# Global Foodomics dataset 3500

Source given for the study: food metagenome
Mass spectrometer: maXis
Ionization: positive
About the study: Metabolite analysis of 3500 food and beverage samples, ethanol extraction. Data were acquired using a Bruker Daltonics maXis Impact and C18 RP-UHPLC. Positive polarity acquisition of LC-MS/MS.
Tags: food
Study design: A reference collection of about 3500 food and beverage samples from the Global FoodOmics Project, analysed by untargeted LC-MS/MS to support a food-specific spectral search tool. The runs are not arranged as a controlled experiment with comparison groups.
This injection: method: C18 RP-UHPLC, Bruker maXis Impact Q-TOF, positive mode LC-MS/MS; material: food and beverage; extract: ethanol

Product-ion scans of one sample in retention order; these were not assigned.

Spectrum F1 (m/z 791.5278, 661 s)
[184.0736, 33],[233.1531, 6],[337.2773, 23],[339.2887, 25],[511.2800, 12],[535.2907, 6],[601.5181, 21],[602.5265, 8],[603.5411, 13],[604.5586, 6],[605.5543, 29],[606.5594, 13],[619.5377, 7],[788.6060, 5],[789.5342, 5],[789.5920, 7],[791.5262, 100]

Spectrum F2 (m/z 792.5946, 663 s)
[184.0732, 4],[244.1566, 1],[262.2534, 2],[263.2592, 1],[265.2509, 1],[339.2932, 1],[508.4043, 1],[572.5414, 1],[590.5510, 1],[603.5325, 2],[604.5296, 1],[605.5496, 4],[606.5545, 2],[789.5946, 1],[790.5975, 1],[792.5964, 100]

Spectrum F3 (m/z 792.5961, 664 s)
[170.1176, 1],[184.0729, 3],[244.1540, 1],[262.2519, 1],[339.2915, 1],[482.2890, 1],[490.4105, 1],[508.4036, 1],[603.5297, 1],[604.5403, 1],[605.5485, 4],[606.5446, 1],[789.5541, 1],[790.5963, 1],[792.5971, 100]

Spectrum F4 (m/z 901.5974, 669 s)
[87.0466, 2],[117.0935, 2],[157.1225, 3],[200.1196, 4],[203.1293, 1],[359.2051, 2],[417.2452, 2],[475.2889, 3],[533.3222, 2],[591.3716, 3],[601.5049, 1],[649.4151, 2],[650.4147, 2],[707.4583, 2],[708.4536, 1],[765.4897, 4],[823.5440, 3],[881.5734, 2],[899.1100, 2],[899.6133, 3],[901.5982, 100]

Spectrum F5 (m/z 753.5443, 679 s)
[148.9974, 56],[184.0695, 8],[245.2253, 4],[250.2520, 4],[262.2528, 77],[263.2545, 8],[280.2614, 7],[469.2647, 7],[556.5435, 8],[574.5587, 11],[575.5696, 4],[583.4733, 5],[584.4722, 4],[605.5439, 9],[606.5543, 7],[607.5594, 4],[625.5204, 10],[627.5355, 19],[628.5450, 7],[629.5419, 4],[631.5713, 5],[705.4973, 4],[736.6118, 5],[737.6099, 6],[751.5233, 15],[753.5485, 100]

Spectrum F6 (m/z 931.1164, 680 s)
[87.0470, 2],[99.0809, 2],[117.0918, 2],[157.1195, 2],[417.2419, 4],[475.2787, 2],[533.3290, 4],[591.3580, 3],[649.4098, 3],[707.4442, 2],[765.4932, 2],[823.5360, 2],[928.1429, 2],[929.1591, 2],[931.1204, 100]

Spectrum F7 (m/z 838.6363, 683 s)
[838.5018, 2],[838.6356, 100]

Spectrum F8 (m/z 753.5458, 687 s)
[148.9966, 16],[184.0728, 3],[605.5492, 5],[606.5615, 2],[625.5056, 2],[627.5320, 5],[628.5366, 2],[751.5186, 5],[753.5481, 100]

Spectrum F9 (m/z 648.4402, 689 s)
[380.2497, 4],[563.3942, 3],[648.4401, 100]

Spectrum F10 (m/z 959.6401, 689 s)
[117.0929, 4],[157.1237, 5],[203.1264, 3],[475.2928, 3],[591.3842, 3],[621.4147, 3],[823.5656, 3],[881.6079, 3],[957.1451, 3],[957.6758, 5],[959.6380, 100]

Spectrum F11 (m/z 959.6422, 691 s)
[87.0425, 2],[115.0768, 3],[157.1043, 3],[157.1249, 3],[175.1327, 3],[233.1727, 2],[417.2430, 3],[475.2896, 2],[533.3425, 2],[563.3759, 2],[591.3798, 3],[621.4201, 3],[649.4216, 2],[823.5360, 3],[957.1743, 2],[957.6542, 3],[959.6371, 100]

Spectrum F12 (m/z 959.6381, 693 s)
[117.0926, 6],[475.2753, 5],[591.3705, 6],[957.1555, 3],[959.6357, 100]

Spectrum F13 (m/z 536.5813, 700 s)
[256.2600, 2],[270.3188, 2],[281.2925, 2],[282.2806, 5],[284.2946, 10],[285.2961, 3],[363.1728, 2],[536.5770, 100]

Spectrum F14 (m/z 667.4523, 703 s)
[621.4161, 5],[665.5545, 5],[667.4518, 100]

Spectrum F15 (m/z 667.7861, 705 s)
[467.8105, 3],[621.4272, 3],[667.7870, 100]

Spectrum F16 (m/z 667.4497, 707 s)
[438.2931, 4],[496.2690, 4],[552.3251, 5],[667.4510, 100]

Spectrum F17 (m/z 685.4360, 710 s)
[685.2436, 1],[685.4365, 100]

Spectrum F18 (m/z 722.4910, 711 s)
[439.2021, 6],[440.2117, 1],[495.2670, 37],[496.2719, 11],[497.2682, 2],[551.3291, 48],[552.3343, 20],[553.3342, 3],[607.3905, 47],[608.3947, 19],[609.3992, 2],[663.4522, 42],[664.4583, 18],[665.4639, 4],[685.4355, 100],[686.4390, 26],[687.4431, 1]

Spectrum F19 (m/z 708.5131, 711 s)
[383.1411, 2],[439.2007, 10],[440.2006, 2],[495.2660, 78],[496.2695, 23],[497.2679, 5],[551.3289, 100],[551.4077, 1],[552.3328, 31],[553.3348, 7],[554.3495, 2],[607.3907, 99],[608.2870, 1],[608.3934, 42],[609.3339, 1],[609.3956, 7],[663.4536, 91],[664.4575, 43],[665.4603, 9],[666.4564, 1],[708.5099, 4]

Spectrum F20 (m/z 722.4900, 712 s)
[439.2099, 6],[440.2126, 2],[495.2653, 31],[496.2685, 15],[551.3292, 50],[552.2699, 2],[552.3325, 19],[553.3412, 4],[601.5220, 2],[603.5195, 2],[607.3916, 40],[608.3923, 13],[609.3974, 3],[623.5054, 4],[663.4513, 28],[664.4573, 15],[665.4512, 4],[685.4377, 100],[686.4391, 27],[687.4372, 1],[703.4429, 2],[722.4802, 2]

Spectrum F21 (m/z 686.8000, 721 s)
[380.2405, 4],[615.4972, 12],[616.5002, 11],[686.8009, 100]

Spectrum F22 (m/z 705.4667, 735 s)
[705.4643, 85],[705.7988, 100]

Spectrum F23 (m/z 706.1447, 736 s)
[452.2881, 7],[690.1451, 8],[690.4707, 6],[703.5450, 5],[706.1463, 100]

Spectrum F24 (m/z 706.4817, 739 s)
[438.2829, 5],[706.4810, 100]

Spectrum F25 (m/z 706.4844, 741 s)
[703.4933, 2],[706.4812, 100]

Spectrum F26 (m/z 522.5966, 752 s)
[519.3353, 4],[520.5424, 15],[522.5952, 100]

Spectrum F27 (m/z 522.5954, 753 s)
[520.5490, 9],[522.5984, 100]
